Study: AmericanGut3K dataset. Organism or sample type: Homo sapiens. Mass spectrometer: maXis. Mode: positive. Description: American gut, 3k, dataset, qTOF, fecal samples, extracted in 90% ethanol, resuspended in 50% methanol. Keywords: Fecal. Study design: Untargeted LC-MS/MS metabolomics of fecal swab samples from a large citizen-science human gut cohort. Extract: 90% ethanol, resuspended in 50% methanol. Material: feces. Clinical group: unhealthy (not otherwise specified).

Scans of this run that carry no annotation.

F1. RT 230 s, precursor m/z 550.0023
tall (>20%) | 89.059 / 124.081 / 133.085 / 155.102 / 177.112 / 199.128 / 221.136
medium (5-20%) | 80.057 / 90.062 / 102.068 / 134.850 / 146.090 / 155.072 / 174.081 / 175.098 / 188.101 / 204.775 / 243.155 / 254.142 / 255.151 / 301.845 / 309.165 / 375.211 / 375.876 / 394.032 / 481.254 / 544.217 / 547.961

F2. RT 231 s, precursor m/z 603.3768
tall (>20%) | 215.128 / 585.349 / 603.381
medium (5-20%) | 89.060 / 133.087 / 197.114 / 259.153 / 303.182 / 347.206 / 391.233 / 567.344 / 568.344 / 586.347
short (<5%) | 125.093

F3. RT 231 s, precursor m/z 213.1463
tall (>20%) | 213.146
medium (5-20%) | 84.953 / 113.096 / 125.988 / 154.154 / 159.021 / 162.002 / 172.951 / 184.931
short (<5%) | 192.899

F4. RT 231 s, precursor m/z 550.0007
tall (>20%) | 89.060 / 111.075 / 124.080 / 133.087 / 155.098 / 177.114 / 243.153
medium (5-20%) | 80.042 / 102.069 / 107.071 / 146.093 / 151.095 / 159.027 / 164.107 / 199.127 / 221.117 / 221.140 / 232.103 / 239.153 / 283.150 / 301.841 / 312.163 / 331.203 / 419.236 / 485.303 / 531.287 / 547.270 / 547.361

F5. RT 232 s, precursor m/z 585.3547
tall (>20%) | 87.043 / 89.059 / 117.088 / 133.084 / 144.079 / 177.112 / 215.128 / 221.141 / 265.164 / 567.339 / 568.338 / 585.355
medium (5-20%) | 124.080 / 155.097 / 166.091 / 175.093 / 188.102 / 210.114 / 243.155 / 254.148 / 276.155 / 287.179 / 295.693 / 298.030 / 298.175 / 303.180 / 579.674 / 582.355

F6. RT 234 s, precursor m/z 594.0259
tall (>20%) | 89.059 / 133.085 / 155.099 / 177.113 / 221.140
medium (5-20%) | 80.054 / 87.048 / 102.067 / 107.068 / 131.074 / 134.087 / 146.094 / 166.090 / 188.107 / 199.122 / 212.129 / 230.153 / 243.151 / 254.145 / 294.844 / 322.203 / 469.194 / 479.213 / 494.302 / 555.461 / 591.201 / 591.286 / 591.648

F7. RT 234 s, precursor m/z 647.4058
tall (>20%) | 215.127 / 259.155 / 647.404
medium (5-20%) | 89.059 / 133.089 / 144.077 / 177.110 / 241.142 / 304.192 / 347.208 / 611.370 / 629.370 / 644.005
short (<5%) | 216.129 / 261.164 / 303.180 / 445.273 / 463.245 / 493.304 / 630.373

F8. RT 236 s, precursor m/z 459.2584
tall (>20%) | 459.253
medium (5-20%) | 80.055 / 89.059 / 124.082 / 133.090 / 177.109 / 199.133 / 217.191 / 221.135 / 237.131 / 244.183 / 265.134 / 266.168 / 277.101 / 307.104 / 317.085 / 337.204 / 342.975 / 377.189 / 379.202 / 404.489 / 413.487 / 415.229 / 417.894 / 418.493 / 420.008 / 424.963 / 435.983

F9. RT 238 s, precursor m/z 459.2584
tall (>20%) | 459.258
medium (5-20%) | 154.929 / 160.991 / 166.078 / 177.117 / 187.138 / 190.956 / 210.114 / 217.196 / 241.080 / 333.040 / 345.031 / 368.115 / 372.824 / 373.392 / 403.452 / 412.012 / 414.801 / 436.863 / 445.260 / 457.263
short (<5%) | 107.087 / 117.072 / 243.055 / 261.124 / 352.093 / 423.256 / 454.879

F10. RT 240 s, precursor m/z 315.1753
tall (>20%) | 315.178
medium (5-20%) | 113.057 / 135.004 / 135.113 / 140.085 / 153.081 / 157.100 / 186.928 / 197.097 / 199.172 / 225.082 / 228.131 / 238.965 / 243.212 / 255.063 / 260.804 / 270.241 / 270.915 / 277.119 / 283.884 / 284.906 / 291.888 / 296.072

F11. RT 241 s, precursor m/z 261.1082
tall (>20%) | 131.069 / 161.058 / 195.965 / 200.196 / 202.072 / 259.101

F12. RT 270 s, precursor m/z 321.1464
tall (>20%) | 321.145
medium (5-20%) | 107.082 / 117.997 / 143.085 / 150.973 / 198.191 / 240.978 / 241.113 / 245.121 / 270.087 / 308.371 / 312.014 / 319.160 / 319.197
short (<5%) | 155.084 / 167.102 / 180.975 / 201.129 / 231.091

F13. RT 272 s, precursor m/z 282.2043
tall (>20%) | 282.206
medium (5-20%) | 91.053 / 105.035 / 111.080 / 121.057 / 131.088 / 167.085 / 167.150 / 169.195 / 177.112 / 198.186 / 202.078 / 203.880 / 209.051 / 236.162 / 237.054 / 259.106
short (<5%) | 235.197

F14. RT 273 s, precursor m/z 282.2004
tall (>20%) | 282.203
medium (5-20%) | 119.055 / 120.014 / 131.091 / 133.061 / 141.073 / 159.101 / 166.123 / 172.024 / 177.962 / 179.140 / 186.032 / 188.869 / 215.090 / 221.092 / 223.907 / 228.090 / 230.881 / 233.011 / 258.998 / 259.945 / 261.932 / 265.126 / 269.019
short (<5%) | 148.073 / 178.945 / 245.223

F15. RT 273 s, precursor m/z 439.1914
tall (>20%) | 439.196
medium (5-20%) | 95.049 / 150.056 / 159.116 / 161.074 / 171.136 / 175.083 / 207.091 / 211.142 / 227.163 / 237.044 / 237.150 / 266.987 / 285.090 / 286.015 / 291.108 / 301.373 / 322.169 / 364.387 / 366.671 / 379.181 / 379.348 / 401.291 / 411.059 / 415.073 / 419.094 / 430.899 / 437.014

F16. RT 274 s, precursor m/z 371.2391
tall (>20%) | 369.222 / 371.242
medium (5-20%) | 116.063 / 120.977 / 121.001 / 121.057 / 133.069 / 133.102 / 139.035 / 148.022 / 177.128 / 191.955 / 215.177 / 228.919 / 237.143 / 238.153 / 242.969 / 247.933 / 287.168 / 289.966 / 301.870 / 307.989 / 322.984 / 348.006 / 349.005 / 353.311 / 358.002 / 369.184

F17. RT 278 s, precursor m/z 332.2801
tall (>20%) | 118.084 / 332.276
medium (5-20%) | 95.070 / 124.121 / 164.093 / 210.908 / 218.107 / 222.941 / 227.197 / 255.154 / 264.160 / 279.235 / 303.012 / 305.159 / 315.016 / 330.164

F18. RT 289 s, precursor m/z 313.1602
tall (>20%) | 313.164
medium (5-20%) | 79.055 / 91.056 / 117.070 / 136.977 / 179.143 / 211.130 / 217.049 / 219.177 / 222.944 / 233.094 / 237.117 / 239.163 / 255.131 / 294.224 / 300.336 / 311.183
short (<5%) | 111.040 / 143.035 / 163.074 / 232.993 / 241.055 / 269.057 / 279.899 / 294.006

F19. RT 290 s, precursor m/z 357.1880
tall (>20%) | 357.185
medium (5-20%) | 238.302
short (<5%) | 96.942 / 145.104 / 153.081 / 163.051 / 165.059 / 177.017 / 177.116 / 187.059 / 223.039 / 226.063 / 237.110 / 239.158 / 276.151 / 303.122 / 323.189 / 355.145 / 355.228

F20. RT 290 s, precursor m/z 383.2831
tall (>20%) | 171.138
medium (5-20%) | 172.141 / 365.253

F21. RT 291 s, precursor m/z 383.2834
tall (>20%) | 171.138
medium (5-20%) | 172.141 / 365.254

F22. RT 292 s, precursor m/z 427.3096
tall (>20%) | 171.138
medium (5-20%) | 172.141 / 409.278 / 410.283

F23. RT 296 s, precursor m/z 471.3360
tall (>20%) | 171.138
medium (5-20%) | 172.141 / 453.305 / 454.311

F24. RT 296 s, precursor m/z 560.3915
tall (>20%) | 171.138 / 541.357 / 558.385
medium (5-20%) | 89.060 / 172.141 / 542.363
short (<5%) | 133.085

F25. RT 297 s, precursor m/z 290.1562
tall (>20%) | 290.157
medium (5-20%) | 139.053 / 152.057 / 171.138 / 207.054 / 227.105 / 242.247 / 251.080 / 277.098
short (<5%) | 111.048 / 122.080 / 123.082 / 140.061 / 160.058 / 161.062 / 174.075 / 183.076 / 189.044 / 203.088 / 205.091 / 208.078 / 218.098 / 228.230 / 231.050 / 233.073 / 259.080 / 274.068 / 288.256

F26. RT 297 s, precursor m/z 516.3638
tall (>20%) | 171.138 / 497.332 / 514.358
medium (5-20%) | 172.141 / 498.333
short (<5%) | 89.060 / 133.087

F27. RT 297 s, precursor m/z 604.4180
tall (>20%) | 171.138 / 585.384 / 602.411
medium (5-20%) | 89.060 / 133.085 / 172.141 / 586.388 / 604.418

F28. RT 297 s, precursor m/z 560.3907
tall (>20%) | 171.138 / 558.385
medium (5-20%) | 89.059 / 133.086 / 172.141 / 541.358 / 542.363

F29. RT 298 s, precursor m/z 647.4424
tall (>20%) | 171.138
medium (5-20%) | 133.086 / 172.140 / 629.412 / 630.414 / 647.441
short (<5%) | 89.059

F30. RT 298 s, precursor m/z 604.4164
tall (>20%) | 171.138 / 602.411
medium (5-20%) | 89.060 / 133.086 / 172.141 / 585.386
short (<5%) | 586.388 / 604.414

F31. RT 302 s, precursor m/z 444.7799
tall (>20%) | 171.137
medium (5-20%) | 89.059 / 133.087 / 172.142 / 251.156 / 303.218 / 429.117 / 436.275
short (<5%) | 177.116 / 215.165 / 218.098 / 436.769

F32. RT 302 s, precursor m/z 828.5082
tall (>20%) | 828.503
medium (5-20%) | 171.135 / 824.558 / 825.572
short (<5%) | 107.048 / 133.085 / 172.124 / 172.138 / 173.138 / 221.139 / 223.149 / 245.196 / 277.089 / 313.989 / 332.098 / 432.991 / 465.184 / 489.206 / 513.010 / 576.355 / 625.080 / 683.377 / 693.915 / 724.105 / 780.730 / 825.215 / 825.419 / 826.554

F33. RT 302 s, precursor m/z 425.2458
tall (>20%) | 171.138 / 425.245
medium (5-20%) | 89.061 / 127.110 / 133.087 / 172.142

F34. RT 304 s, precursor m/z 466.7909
tall (>20%) | 171.137
medium (5-20%) | 89.060 / 95.088 / 105.071 / 127.114 / 135.973 / 136.088 / 155.098 / 172.141 / 205.154 / 227.144 / 258.992 / 347.179 / 391.140 / 392.148 / 395.222 / 407.212 / 409.156 / 431.719 / 443.129 / 458.788
short (<5%) | 144.077 / 154.936 / 192.118 / 215.179 / 232.137 / 234.926 / 346.175

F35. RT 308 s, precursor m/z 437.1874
tall (>20%) | 409.157 / 437.194
medium (5-20%) | 89.058 / 133.061 / 207.126 / 254.119 / 276.996 / 343.141 / 358.232 / 372.146 / 373.140 / 388.655 / 391.151 / 395.108 / 407.128 / 412.197 / 414.165 / 415.160 / 423.197 / 425.179 / 430.139 / 430.185 / 431.139 / 432.134
short (<5%) | 121.102 / 195.044 / 229.052 / 391.269

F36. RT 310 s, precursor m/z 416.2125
tall (>20%) | 119.085
medium (5-20%) | 120.087 / 135.078 / 221.156 / 281.176 / 391.150
short (<5%) | 147.066 / 281.141 / 373.140 / 396.134

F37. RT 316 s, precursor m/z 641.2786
tall (>20%) | 639.298 / 641.281
medium (5-20%) | 199.148 / 259.169 / 521.232 / 579.284 / 581.249
short (<5%) | 119.084 / 129.074 / 137.093 / 141.070 / 143.080 / 169.097 / 171.113 / 183.110 / 340.185 / 341.161 / 421.173 / 461.219 / 461.259 / 563.642 / 577.316 / 579.240 / 580.281 / 581.292 / 582.253 / 603.386 / 637.276

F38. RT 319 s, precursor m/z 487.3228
tall (>20%) | 187.145 / 417.165 / 487.327
medium (5-20%) | 81.069 / 107.084 / 129.067 / 131.086 / 159.120 / 168.107 / 177.149 / 205.127 / 214.165 / 229.167 / 235.131 / 247.178 / 265.188 / 307.194 / 351.888 / 353.178 / 353.230 / 383.155 / 413.256 / 421.130 / 426.133 / 437.166 / 442.187 / 445.159 / 485.308

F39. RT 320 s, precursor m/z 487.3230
tall (>20%) | 487.328
medium (5-20%) | 128.059 / 133.100 / 173.134 / 187.116 / 187.145 / 213.164 / 247.170 / 275.119 / 293.144 / 293.210 / 323.193 / 353.229 / 385.182 / 405.171 / 413.252 / 414.261 / 419.192 / 421.141 / 424.158 / 426.136 / 428.181 / 437.189 / 442.188 / 443.094 / 444.158 / 483.139 / 485.317

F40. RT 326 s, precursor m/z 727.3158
tall (>20%) | 725.337 / 727.322
medium (5-20%) | 157.859 / 169.098 / 178.125 / 186.138 / 225.162 / 246.109 / 268.087 / 339.680 / 358.152 / 371.165 / 409.089 / 411.134 / 423.007 / 485.254 / 572.520 / 577.984 / 596.266 / 606.287 / 665.325 / 666.320 / 667.293 / 668.300 / 685.291 / 703.291 / 721.262 / 721.311

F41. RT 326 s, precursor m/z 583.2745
tall (>20%) | 463.229 / 523.257 / 581.293 / 583.269
medium (5-20%) | 85.065 / 101.058 / 115.071 / 117.091 / 139.078 / 155.102 / 168.129 / 201.166 / 205.127 / 221.123 / 261.183 / 283.169 / 283.204 / 314.937 / 328.233 / 361.151 / 377.155 / 403.204 / 421.282 / 437.199 / 521.264 / 522.304 / 566.094 / 571.341

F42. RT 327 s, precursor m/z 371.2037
tall (>20%) | 371.205
medium (5-20%) | 135.081 / 165.087 / 188.151 / 217.190 / 221.195 / 231.084 / 240.998 / 268.260 / 277.086 / 327.195 / 328.674 / 354.339 / 360.001 / 369.233
short (<5%) | 162.920 / 269.270 / 321.141 / 346.215 / 355.182 / 369.304

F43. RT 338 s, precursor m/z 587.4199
tall (>20%) | 199.169
medium (5-20%) | 133.086 / 200.172 / 569.389 / 587.417

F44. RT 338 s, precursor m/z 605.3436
tall (>20%) | 605.349
medium (5-20%) | 207.060
short (<5%) | 163.040 / 193.049 / 195.848 / 199.166 / 200.179 / 204.080 / 214.253 / 215.128 / 227.201 / 237.065 / 276.115 / 285.222 / 310.067 / 319.128 / 323.972 / 385.093 / 429.120 / 437.250 / 451.220 / 547.133 / 547.344 / 568.994 / 577.188 / 602.400 / 603.298 / 603.396

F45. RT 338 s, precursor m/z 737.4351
tall (>20%) | 737.428
medium (5-20%) | 199.172 / 385.179 / 679.417 / 729.932 / 734.480 / 735.485
short (<5%) | 89.046 / 109.108 / 111.081 / 117.068 / 141.089 / 163.095 / 179.126 / 335.166 / 337.210 / 351.164 / 364.024 / 371.166 / 421.164 / 504.977 / 522.303 / 559.301 / 633.387 / 677.306 / 680.432 / 715.089 / 733.477

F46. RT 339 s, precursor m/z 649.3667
tall (>20%) | 89.058 / 133.090 / 145.098 / 177.112 / 183.076 / 187.077 / 195.045 / 199.170 / 200.172 / 211.036 / 219.129 / 225.118 / 227.199 / 229.129 / 231.084 / 287.198 / 319.136 / 343.209 / 379.207 / 419.229 / 451.209 / 495.252 / 527.307 / 591.361 / 646.422 / 647.380 / 647.420 / 647.475

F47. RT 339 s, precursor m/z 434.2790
tall (>20%) | 177.164 / 199.170 / 297.200 / 357.227 / 377.224
medium (5-20%) | 81.067 / 85.099 / 97.020 / 98.984 / 133.064 / 135.118 / 177.112 / 178.168 / 196.175 / 200.170 / 201.130 / 217.191 / 218.198 / 235.214 / 237.180 / 259.117 / 287.082 / 308.927 / 312.253 / 319.193 / 359.234 / 393.243 / 432.305

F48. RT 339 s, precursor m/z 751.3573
tall (>20%) | 199.167 / 650.452 / 693.344 / 731.335 / 749.464 / 751.353
medium (5-20%) | 161.131 / 177.111 / 199.126 / 200.141 / 201.177 / 228.205 / 334.415 / 363.196 / 460.168 / 571.310 / 594.776 / 613.412 / 691.326 / 692.338 / 702.939 / 709.388 / 710.367 / 713.422 / 726.071 / 738.187 / 741.147 / 745.371

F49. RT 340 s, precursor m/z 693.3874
tall (>20%) | 125.058 / 133.086 / 172.085 / 172.142 / 199.170 / 200.167 / 214.119 / 277.186 / 338.857 / 348.078 / 349.187 / 350.137 / 353.149 / 357.959 / 364.204 / 367.182 / 371.165 / 385.178 / 402.253 / 424.214 / 488.310 / 562.280 / 643.874 / 675.227 / 675.455 / 690.397 / 690.452 / 691.453

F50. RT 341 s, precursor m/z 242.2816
tall (>20%) | 242.284
medium (5-20%) | 237.109
short (<5%) | 99.079 / 117.129 / 128.065 / 156.098

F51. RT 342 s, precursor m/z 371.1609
tall (>20%) | 371.160
medium (5-20%) | 91.056 / 144.094 / 147.089 / 148.120 / 149.099 / 157.093 / 166.996 / 187.152 / 189.124 / 201.128 / 201.163 / 231.190 / 237.187 / 247.930 / 269.225 / 286.149 / 327.192 / 328.200 / 333.952 / 338.001 / 348.039 / 353.244 / 369.215
short (<5%) | 173.095 / 249.183 / 324.186 / 329.212
